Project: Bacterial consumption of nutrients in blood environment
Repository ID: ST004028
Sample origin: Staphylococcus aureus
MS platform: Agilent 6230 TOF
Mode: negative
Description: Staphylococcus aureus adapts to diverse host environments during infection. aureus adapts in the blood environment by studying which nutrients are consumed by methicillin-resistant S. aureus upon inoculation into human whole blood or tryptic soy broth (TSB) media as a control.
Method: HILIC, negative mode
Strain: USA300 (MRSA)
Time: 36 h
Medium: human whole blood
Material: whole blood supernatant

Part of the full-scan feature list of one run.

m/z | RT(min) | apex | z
469.140 | 0.22 | 6.5e3 | -
201.038 | 0.23 | 9.5e3 | -
271.074 | 0.25 | 7.3e3 | -
84.004 | 0.27 | 6.5e3 | -
385.940 | 0.27 | 6.3e3 | -
218.965 | 0.30 | 1.1e4 | -
329.152 | 0.30 | 6.5e3 | -
426.159 | 0.30 | 6.3e3 | -
171.056 | 0.31 | 8.7e3 | -
251.083 | 0.31 | 8.2e3 | -
166.015 | 0.31 | 8.1e3 | -
61.450 | 0.31 | 6.6e3 | -
232.929 | 0.33 | 6.2e3 | -
291.998 | 0.35 | 9.9e3 | -
111.878 | 0.35 | 9.6e3 | -
270.909 | 0.36 | 1.3e4 | -
204.983 | 0.36 | 1.0e4 | -
177.910 | 0.36 | 7.9e3 | -
203.034 | 0.36 | 7.3e3 | -
295.109 | 0.36 | 7.0e3 | -
385.129 | 0.38 | 1.1e4 | -
175.045 | 0.38 | 1.0e4 | -
137.965 | 0.38 | 8.0e3 | -
271.070 | 0.38 | 7.8e3 | -
162.975 | 0.43 | 9.6e3 | -
236.956 | 0.43 | 7.6e3 | -
240.940 | 0.43 | 7.2e3 | -
443.086 | 0.43 | 6.2e3 | -
266.983 | 0.45 | 1.1e4 | -
130.987 | 0.48 | 2.5e4 | -
236.091 | 0.48 | 9.6e3 | -
288.925 | 0.50 | 9.6e3 | -
1037.991 | 0.50 | 8.3e3 | -
166.836 | 0.50 | 6.7e3 | -
323.156 | 0.51 | 9.3e3 | -
214.007 | 0.51 | 8.5e3 | -
176.977 | 0.51 | 7.7e3 | -
301.075 | 0.51 | 6.5e3 | -
211.939 | 0.53 | 3.2e4 | -
251.083 | 0.53 | 8.3e3 | -
403.264 | 0.53 | 6.4e3 | -
204.980 | 0.55 | 1.0e4 | -
236.953 | 0.55 | 7.3e3 | -
329.961 | 0.55 | 6.7e3 | -
248.039 | 0.56 | 7.9e3 | -
286.931 | 0.56 | 7.7e3 | -
145.975 | 0.56 | 6.6e3 | -
175.041 | 0.58 | 1.1e4 | -
242.094 | 0.60 | 8.2e3 | -
412.146 | 0.60 | 6.9e3 | -
1021.656 | 0.61 | 1.2e4 | -
355.112 | 0.63 | 8.7e3 | -
171.056 | 0.63 | 8.5e3 | -
156.018 | 0.63 | 6.4e3 | -
328.184 | 0.65 | 9.0e3 | -
395.140 | 0.65 | 8.8e3 | -
178.941 | 0.65 | 6.3e3 | -
675.198 | 0.70 | 1.3e4 | -
751.564 | 0.70 | 1.2e4 | 1
218.996 | 0.71 | 3.2e4 | -
452.062 | 0.71 | 2.6e4 | -
508.155 | 0.71 | 2.3e4 | -
348.957 | 0.71 | 2.1e4 | -
562.212 | 0.71 | 1.7e4 | -
353.090 | 0.71 | 1.7e4 | -
1124.002 | 0.71 | 1.5e4 | 1
534.180 | 0.71 | 1.4e4 | -
516.170 | 0.71 | 1.4e4 | -
536.169 | 0.71 | 1.2e4 | -
535.179 | 0.71 | 1.2e4 | -
243.005 | 0.71 | 1.2e4 | -
454.057 | 0.71 | 1.1e4 | -
532.169 | 0.71 | 1.1e4 | -
316.040 | 0.71 | 1.0e4 | -
464.103 | 0.71 | 9.7e3 | -
546.197 | 0.71 | 8.8e3 | -
454.960 | 0.71 | 8.5e3 | -
154.869 | 0.71 | 7.9e3 | -
420.074 | 0.71 | 7.7e3 | -
223.942 | 0.71 | 7.6e3 | -
347.973 | 0.71 | 7.5e3 | -
470.936 | 0.71 | 6.7e3 | -
518.172 | 0.71 | 6.3e3 | -
382.988 | 0.73 | 3.3e4 | 1
231.008 | 0.73 | 3.3e4 | -
266.887 | 0.73 | 3.2e4 | -
190.992 | 0.73 | 3.2e4 | -
201.019 | 0.73 | 3.1e4 | -
246.983 | 0.73 | 2.8e4 | -
57.975 | 0.73 | 2.5e4 | -
310.837 | 0.73 | 2.4e4 | -
555.154 | 0.73 | 2.2e4 | 1
185.035 | 0.73 | 2.2e4 | -
479.281 | 0.73 | 2.1e4 | -
214.003 | 0.73 | 2.1e4 | -
373.939 | 0.73 | 2.0e4 | -
606.999 | 0.73 | 1.6e4 | -
450.098 | 0.73 | 1.6e4 | -
433.059 | 0.73 | 1.6e4 | -
224.937 | 0.73 | 1.4e4 | -
308.839 | 0.73 | 1.4e4 | -
807.082 | 0.73 | 1.4e4 | -
437.982 | 0.73 | 1.4e4 | -
312.836 | 0.73 | 1.3e4 | -
425.193 | 0.73 | 1.3e4 | -
476.138 | 0.73 | 1.2e4 | -
275.018 | 0.73 | 1.1e4 | -
812.040 | 0.73 | 1.1e4 | -
453.228 | 0.73 | 1.1e4 | -
622.976 | 0.73 | 1.1e4 | -
523.148 | 0.73 | 1.1e4 | -
226.016 | 0.73 | 1.0e4 | -
631.994 | 0.73 | 9.4e3 | -
493.287 | 0.73 | 7.9e3 | -
816.995 | 0.73 | 7.0e3 | -
549.187 | 0.73 | 6.8e3 | -
521.288 | 0.73 | 6.7e3 | -
371.185 | 0.75 | 2.8e4 | -
397.198 | 0.75 | 2.7e4 | -
378.032 | 0.75 | 2.6e4 | -
435.012 | 0.75 | 2.2e4 | -
491.279 | 0.75 | 2.0e4 | 1
79.957 | 0.75 | 2.0e4 | -
471.241 | 0.75 | 1.9e4 | 1
261.006 | 0.75 | 1.7e4 | -
434.089 | 0.75 | 1.7e4 | -
276.000 | 0.75 | 1.3e4 | -
469.227 | 0.75 | 1.2e4 | -
484.084 | 0.75 | 1.1e4 | -
507.274 | 0.75 | 1.1e4 | -
535.304 | 0.75 | 1.0e4 | -
232.008 | 0.75 | 1.0e4 | -
388.249 | 0.75 | 1.0e4 | -
418.037 | 0.75 | 9.6e3 | -
379.029 | 0.75 | 9.5e3 | -
402.021 | 0.75 | 9.3e3 | -
557.176 | 0.75 | 9.0e3 | -
345.975 | 0.75 | 8.8e3 | -
444.072 | 0.75 | 8.6e3 | -
481.292 | 0.75 | 8.1e3 | -
514.903 | 0.75 | 7.3e3 | -
523.298 | 0.75 | 6.8e3 | -
277.007 | 0.75 | 6.8e3 | -
533.293 | 0.75 | 6.5e3 | -
178.839 | 0.76 | 2.7e4 | -
440.010 | 0.76 | 2.3e4 | -
246.004 | 0.76 | 1.9e4 | -
375.603 | 0.76 | 1.5e4 | -
292.689 | 0.76 | 1.5e4 | -
700.282 | 0.76 | 1.4e4 | -
270.744 | 0.76 | 1.1e4 | -
413.200 | 0.76 | 1.1e4 | -
373.606 | 0.76 | 1.1e4 | -
377.601 | 0.76 | 9.5e3 | -
260.939 | 0.76 | 9.2e3 | -
498.002 | 0.76 | 9.2e3 | -
314.725 | 0.76 | 8.1e3 | -
496.009 | 0.76 | 8.0e3 | -
650.343 | 0.76 | 7.8e3 | -
657.330 | 0.76 | 7.3e3 | -
703.398 | 0.76 | 7.1e3 | -
801.248 | 0.76 | 6.9e3 | -
579.171 | 0.76 | 6.5e3 | -
346.972 | 0.78 | 3.2e4 | -
180.838 | 0.78 | 2.4e4 | -
547.181 | 0.78 | 1.7e4 | 1
218.788 | 0.78 | 1.2e4 | -
298.684 | 0.78 | 9.5e3 | -
260.941 | 0.78 | 9.4e3 | -
722.265 | 0.78 | 9.4e3 | -
347.715 | 0.78 | 8.4e3 | -
738.254 | 0.78 | 7.8e3 | -
716.278 | 0.78 | 6.6e3 | -
653.302 | 0.80 | 9.1e3 | -
216.791 | 0.80 | 6.9e3 | -
369.063 | 0.80 | 6.8e3 | -
329.656 | 0.81 | 2.6e4 | -
305.069 | 0.81 | 1.8e4 | -
349.999 | 0.81 | 1.4e4 | -
333.651 | 0.81 | 1.4e4 | -
633.323 | 0.81 | 1.1e4 | 1
327.659 | 0.81 | 1.1e4 | -
925.291 | 0.81 | 9.8e3 | 1
254.733 | 0.81 | 8.8e3 | -
465.302 | 0.83 | 3.3e4 | 1
331.653 | 0.83 | 2.9e4 | -
342.023 | 0.83 | 2.5e4 | -
340.021 | 0.83 | 2.2e4 | -
800.244 | 0.83 | 1.5e4 | -
423.075 | 0.83 | 1.3e4 | -
303.764 | 0.83 | 1.3e4 | -
421.078 | 0.83 | 1.3e4 | -
206.993 | 0.83 | 9.2e3 | -
414.073 | 0.83 | 8.5e3 | -
125.927 | 0.83 | 7.9e3 | -
473.280 | 0.83 | 7.4e3 | -
384.066 | 0.85 | 3.1e4 | -
382.068 | 0.85 | 2.8e4 | -
220.769 | 0.85 | 2.1e4 | -
534.252 | 0.85 | 1.1e4 | -
1037.992 | 0.85 | 8.9e3 | -
412.079 | 0.85 | 7.6e3 | -
111.887 | 0.85 | 6.8e3 | -
248.739 | 0.86 | 3.0e4 | -
283.708 | 0.86 | 2.8e4 | -
143.911 | 0.86 | 2.3e4 | -
289.701 | 0.86 | 2.1e4 | -
243.908 | 0.86 | 2.1e4 | -
241.910 | 0.86 | 1.9e4 | -
201.997 | 0.86 | 1.5e4 | -
265.851 | 0.86 | 1.4e4 | -
281.923 | 0.86 | 1.2e4 | -
314.853 | 0.86 | 1.2e4 | -
326.027 | 0.86 | 9.5e3 | -
180.893 | 0.88 | 3.3e4 | -
779.403 | 0.88 | 2.9e4 | 1
233.933 | 0.88 | 2.6e4 | -
245.751 | 0.88 | 2.6e4 | -
141.915 | 0.88 | 2.5e4 | -
283.922 | 0.88 | 2.5e4 | -
200.958 | 0.88 | 2.4e4 | -
198.961 | 0.88 | 2.3e4 | -
174.903 | 0.88 | 2.2e4 | -
170.941 | 0.88 | 2.2e4 | -
326.919 | 0.88 | 2.0e4 | -
301.767 | 0.88 | 2.0e4 | -
255.876 | 0.88 | 1.7e4 | -
184.822 | 0.88 | 1.6e4 | -
267.849 | 0.88 | 1.5e4 | -
328.918 | 0.88 | 1.5e4 | -
258.874 | 0.88 | 1.5e4 | -
498.297 | 0.88 | 1.5e4 | -
285.923 | 0.88 | 1.4e4 | -
274.069 | 0.88 | 1.4e4 | -
257.872 | 0.88 | 1.3e4 | -
235.931 | 0.88 | 1.2e4 | -
255.990 | 0.88 | 1.2e4 | -
299.770 | 0.88 | 1.0e4 | -
226.761 | 0.88 | 1.0e4 | -
272.035 | 0.88 | 9.6e3 | -
243.972 | 0.88 | 8.9e3 | -
618.445 | 0.88 | 8.7e3 | -
417.071 | 0.88 | 8.5e3 | -
221.900 | 0.88 | 8.4e3 | -
312.849 | 0.88 | 8.3e3 | -
317.024 | 0.88 | 7.7e3 | -
310.924 | 0.88 | 7.0e3 | -
92.927 | 0.90 | 2.4e4 | -
177.901 | 0.90 | 1.9e4 | -
179.899 | 0.90 | 1.8e4 | -
94.924 | 0.90 | 1.8e4 | -
735.451 | 0.90 | 1.5e4 | -
645.473 | 0.90 | 8.7e3 | -
643.475 | 0.90 | 8.1e3 | -
1055.894 | 0.90 | 7.4e3 | -
737.454 | 0.90 | 7.4e3 | -
163.895 | 0.90 | 6.7e3 | -
171.063 | 0.91 | 9.4e3 | -
244.044 | 0.93 | 3.0e4 | -
202.092 | 0.93 | 2.9e4 | -
164.834 | 0.93 | 2.8e4 | -
259.937 | 0.93 | 2.7e4 | -
240.882 | 0.93 | 2.6e4 | -
282.973 | 0.95 | 2.3e4 | -
138.970 | 0.98 | 3.3e4 | -
425.239 | 0.98 | 3.0e4 | -
498.320 | 0.98 | 2.5e4 | -
317.217 | 0.98 | 2.4e4 | -
213.008 | 0.98 | 2.2e4 | -
255.065 | 0.98 | 1.9e4 | -
122.975 | 1.01 | 2.1e4 | -
210.034 | 1.03 | 2.9e4 | -
303.884 | 1.03 | 1.7e4 | -
112.033 | 1.03 | 1.7e4 | -
176.820 | 1.05 | 2.9e4 | -
180.812 | 1.05 | 2.8e4 | -
159.099 | 1.05 | 2.8e4 | -
234.036 | 1.06 | 2.6e4 | -
143.032 | 1.06 | 2.3e4 | -
105.959 | 1.06 | 1.5e4 | -
437.266 | 1.08 | 2.3e4 | -
199.009 | 1.10 | 2.9e4 | -
246.905 | 1.10 | 2.7e4 | -
244.906 | 1.10 | 2.5e4 | -
621.252 | 1.11 | 2.4e4 | -
473.220 | 1.11 | 1.9e4 | -
158.989 | 1.11 | 1.3e4 | -
646.255 | 1.13 | 2.3e4 | -
959.981 | 1.13 | 1.5e4 | -
469.216 | 1.13 | 1.4e4 | -
250.976 | 1.13 | 1.3e4 | -
101.023 | 1.13 | 1.1e4 | -
57.035 | 1.13 | 1.0e4 | -
417.234 | 1.13 | 9.7e3 | -
144.036 | 1.15 | 3.2e4 | -
139.014 | 1.15 | 2.8e4 | -
71.013 | 1.15 | 1.9e4 | -
214.018 | 1.15 | 1.9e4 | -
84.975 | 1.15 | 1.6e4 | -
432.126 | 1.15 | 1.3e4 | -
264.956 | 1.15 | 1.3e4 | -
430.988 | 1.15 | 1.2e4 | -
106.989 | 1.15 | 1.1e4 | -
96.968 | 1.16 | 3.0e4 | -
196.809 | 1.16 | 3.0e4 | -
164.834 | 1.16 | 3.0e4 | -
107.992 | 1.16 | 2.9e4 | -
130.956 | 1.16 | 2.5e4 | -
246.057 | 1.16 | 2.4e4 | -
341.060 | 1.16 | 2.4e4 | -
229.109 | 1.16 | 2.3e4 | -
424.162 | 1.16 | 2.1e4 | -
108.901 | 1.16 | 2.0e4 | -
231.034 | 1.16 | 2.0e4 | -
375.131 | 1.16 | 1.9e4 | -
343.069 | 1.16 | 1.8e4 | -
110.898 | 1.16 | 1.4e4 | -
116.957 | 1.16 | 1.3e4 | -
98.966 | 1.16 | 1.1e4 | -
143.028 | 1.16 | 1.0e4 | -
274.070 | 1.16 | 6.9e3 | -
176.835 | 1.18 | 2.9e4 | -
62.987 | 1.18 | 2.4e4 | -
234.042 | 1.18 | 2.0e4 | -
309.024 | 1.18 | 1.4e4 | -
428.126 | 1.18 | 1.2e4 | -
257.817 | 1.18 | 1.2e4 | -
259.814 | 1.18 | 8.4e3 | -
358.089 | 1.20 | 2.9e4 | -
224.787 | 1.20 | 2.2e4 | -
230.011 | 1.20 | 1.7e4 | -
330.063 | 1.20 | 1.6e4 | -
211.058 | 1.20 | 1.3e4 | -
392.169 | 1.20 | 1.2e4 | -
220.789 | 1.20 | 1.2e4 | -
138.014 | 1.20 | 1.2e4 | -
199.968 | 1.21 | 2.9e4 | -
155.864 | 1.21 | 2.7e4 | -
365.059 | 1.21 | 2.5e4 | -
130.048 | 1.21 | 2.0e4 | -
213.015 | 1.21 | 2.0e4 | -
156.014 | 1.21 | 1.6e4 | -
374.118 | 1.21 | 1.6e4 | -
381.119 | 1.21 | 1.5e4 | -
403.093 | 1.21 | 1.1e4 | -
401.077 | 1.21 | 1.1e4 | -
408.126 | 1.21 | 1.1e4 | -
459.218 | 1.21 | 1.0e4 | -
130.992 | 1.21 | 9.2e3 | -
469.202 | 1.21 | 8.1e3 | -
512.256 | 1.21 | 7.6e3 | -
488.201 | 1.21 | 6.2e3 | -
380.120 | 1.23 | 3.0e4 | -
291.055 | 1.23 | 2.7e4 | -
514.245 | 1.23 | 1.9e4 | -
352.109 | 1.23 | 1.9e4 | -
381.051 | 1.23 | 1.7e4 | -
353.073 | 1.23 | 1.6e4 | -
225.052 | 1.23 | 1.4e4 | -
373.082 | 1.23 | 1.3e4 | -
350.098 | 1.23 | 1.2e4 | -
733.286 | 1.23 | 8.7e3 | -
362.944 | 1.23 | 7.4e3 | -
280.067 | 1.23 | 7.2e3 | -
255.078 | 1.25 | 3.3e4 | -
396.147 | 1.25 | 2.9e4 | -
499.203 | 1.25 | 2.7e4 | -
393.102 | 1.25 | 1.8e4 | -
528.256 | 1.25 | 1.7e4 | -
500.225 | 1.25 | 1.7e4 | -
197.029 | 1.25 | 1.6e4 | -
369.072 | 1.25 | 1.3e4 | -
249.965 | 1.25 | 1.2e4 | -
382.097 | 1.25 | 1.1e4 | -
501.209 | 1.25 | 1.1e4 | -
72.991 | 1.25 | 9.6e3 | -
400.093 | 1.25 | 8.9e3 | -
411.119 | 1.25 | 8.6e3 | -
316.084 | 1.25 | 8.6e3 | -
560.193 | 1.25 | 7.3e3 | -
540.103 | 1.25 | 7.0e3 | -
443.177 | 1.26 | 3.4e4 | -
223.046 | 1.26 | 3.4e4 | -
161.984 | 1.26 | 3.2e4 | -
248.026 | 1.26 | 2.6e4 | -
485.279 | 1.26 | 2.5e4 | -
313.160 | 1.26 | 2.2e4 | -
146.043 | 1.26 | 2.0e4 | -
298.153 | 1.26 | 1.9e4 | -
260.050 | 1.26 | 1.8e4 | -
270.046 | 1.26 | 1.7e4 | -
341.069 | 1.26 | 1.6e4 | -
489.220 | 1.26 | 1.6e4 | -
368.149 | 1.26 | 1.5e4 | -
530.268 | 1.26 | 1.5e4 | -
133.986 | 1.26 | 1.1e4 | -
516.241 | 1.26 | 1.0e4 | -
299.143 | 1.26 | 1.0e4 | -
517.222 | 1.26 | 8.0e3 | -
265.143 | 1.26 | 8.0e3 | -
